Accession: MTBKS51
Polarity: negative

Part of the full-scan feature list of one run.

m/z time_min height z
598.022 6.04 1.6e1 -
532.042 6.05 6.1e1 -
573.038 6.05 3.9e1 -
1024.166 6.05 2.1e1 -
476.902 6.06 5.3e1 -
530.039 6.06 3.3e1 -
548.053 6.06 3.6e1 -
593.031 6.06 3.0e1 -
353.109 6.06 2.4e1 -
591.026 6.07 7.2e1 -
341.111 6.08 1.8e1 -
430.132 6.09 6.8e1 -
661.263 6.10 2.0e1 -
103.924 6.10 1.3e1 -
190.936 6.10 7.6e0 -
807.312 6.11 3.0e1 -
146.941 6.11 1.5e1 -
171.103 6.11 1.5e1 -
178.987 6.11 1.4e1 -
115.921 6.12 2.4e1 -
262.868 6.12 9.1e0 -
118.998 6.13 1.1e1 -
589.273 6.13 8.1e0 -
183.019 6.14 2.2e1 -
117.937 6.14 1.2e1 -
114.935 6.14 7.6e0 -
495.193 6.15 7.1e0 -
663.270 6.16 1.2e1 -
225.119 6.16 2.8e1 -
144.921 6.16 7.1e0 -
691.267 6.16 6.3e0 -
677.143 6.18 1.3e1 -
860.234 6.18 7.1e0 -
117.927 6.19 1.7e1 -
125.928 6.19 6.1e0 -
789.263 6.20 6.2e1 1
389.132 6.20 1.1e1 -
174.883 6.20 1.1e1 -
551.177 6.21 6.5e1 -
491.163 6.21 2.2e1 -
577.156 6.21 4.6e0 -
552.189 6.22 2.5e1 -
491.150 6.22 1.7e1 -
736.093 6.22 1.2e1 -
206.978 6.22 2.3e1 -
691.115 6.23 1.1e1 -
115.924 6.24 2.8e1 -
145.934 6.24 1.7e1 -
112.991 6.24 1.1e1 -
523.341 6.25 1.3e1 -
190.931 6.26 1.5e1 -
101.939 6.26 7.1e0 -
183.019 6.27 1.9e1 -
218.873 6.27 1.1e1 -
147.893 6.28 7.1e0 -
469.770 6.29 8.1e0 -
597.110 6.29 6.1e0 -
519.319 6.31 4.7e1 -
794.363 6.31 6.1e0 -
595.118 6.32 3.3e1 -
102.952 6.32 3.3e1 -
508.263 6.32 1.7e1 -
206.981 6.33 2.9e1 -
712.031 6.33 1.6e1 -
178.981 6.33 1.2e1 -
1084.436 6.33 1.2e1 -
118.927 6.33 5.7e0 -
1085.411 6.33 5.1e0 -
641.127 6.34 6.5e1 -
605.264 6.34 7.0e0 -
641.119 6.35 5.9e1 1
675.260 6.35 3.3e1 -
610.069 6.35 2.1e1 -
223.103 6.35 2.0e1 -
531.270 6.35 1.2e1 -
113.031 6.35 5.1e0 -
469.179 6.36 2.4e1 -
179.109 6.36 1.8e1 -
783.215 6.36 1.8e1 -
639.188 6.36 9.1e0 -
595.108 6.37 3.0e1 -
676.281 6.37 1.9e1 -
657.083 6.38 1.2e1 -
784.195 6.38 8.1e0 -
118.943 6.38 6.8e0 -
125.025 6.38 5.1e0 -
144.929 6.38 1.5e1 -
174.881 6.38 1.3e1 -
492.104 6.39 4.7e1 -
125.931 6.39 6.1e0 -
939.334 6.39 5.1e0 -
617.276 6.40 4.1e1 -
262.863 6.41 9.0e0 -
572.251 6.41 6.1e0 -
162.985 6.42 1.5e1 -
437.242 6.44 1.2e1 -
114.939 6.44 9.1e0 -
523.195 6.44 1.8e1 -
133.014 6.44 6.1e0 -
127.949 6.44 5.1e0 -
